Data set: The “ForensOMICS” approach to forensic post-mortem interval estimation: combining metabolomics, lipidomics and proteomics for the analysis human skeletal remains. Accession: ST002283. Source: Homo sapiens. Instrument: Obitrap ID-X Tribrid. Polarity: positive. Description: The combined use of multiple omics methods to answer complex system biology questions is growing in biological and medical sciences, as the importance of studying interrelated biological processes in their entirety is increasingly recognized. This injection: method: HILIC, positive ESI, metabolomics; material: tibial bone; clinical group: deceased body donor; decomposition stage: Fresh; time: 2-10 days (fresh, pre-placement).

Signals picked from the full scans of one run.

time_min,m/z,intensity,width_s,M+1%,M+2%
9.20,498.3026,8.1e4,3,-,-
9.20,398.2871,6.8e4,5,-,-
9.20,712.3975,6.0e4,2,-,-
9.22,362.0194,6.7e4,6,-,-
9.23,226.0444,1.1e5,5,-,-
9.23,173.4622,8.8e4,4,-,-
9.24,130.1585,2.9e5,2,-,-
9.24,369.2130,1.8e5,6,-,-
9.25,182.0806,1.6e5,5,-,-
9.25,165.0541,5.9e4,5,-,-
9.26,242.1492,2.1e5,4,-,-
9.26,117.1382,2.1e5,13,-,-
9.26,231.1445,2.0e5,3,-,-
9.26,324.1634,1.7e5,3,-,-
9.26,264.1311,1.4e5,3,-,-
9.26,314.1813,1.2e5,3,-,-
9.26,217.1540,1.2e5,4,-,-
9.26,549.9162,9.6e4,7,-,-
9.26,733.5165,8.3e4,19,44,-
9.26,432.2212,7.9e4,5,-,-
9.26,186.2211,7.2e4,39,-,-
9.26,307.1733,7.0e4,3,-,-
9.26,479.1856,6.1e4,2,-,-
9.26,800.0576,5.5e4,3,-,-
9.26,372.2236,5.5e4,5,-,-
9.27,433.2162,1.7e5,3,-,-
9.27,400.2186,1.1e5,4,-,-
9.27,411.2347,8.8e4,5,-,-
9.27,410.2393,5.8e4,5,-,-
9.27,184.9850,5.6e4,9,-,-
9.29,340.1973,2.9e5,4,13,-
9.29,362.1793,2.7e5,5,16,-
9.31,187.1072,4.0e5,4,9,-
9.31,281.9038,9.6e4,15,-,-
9.32,196.1051,6.4e4,4,-,-
9.32,463.2273,5.9e4,5,-,-
9.34,299.1179,9.3e4,5,-,-
9.36,213.1228,6.4e4,6,-,-
9.37,245.1489,2.7e5,7,13,-
9.37,513.2293,1.3e5,4,20,-
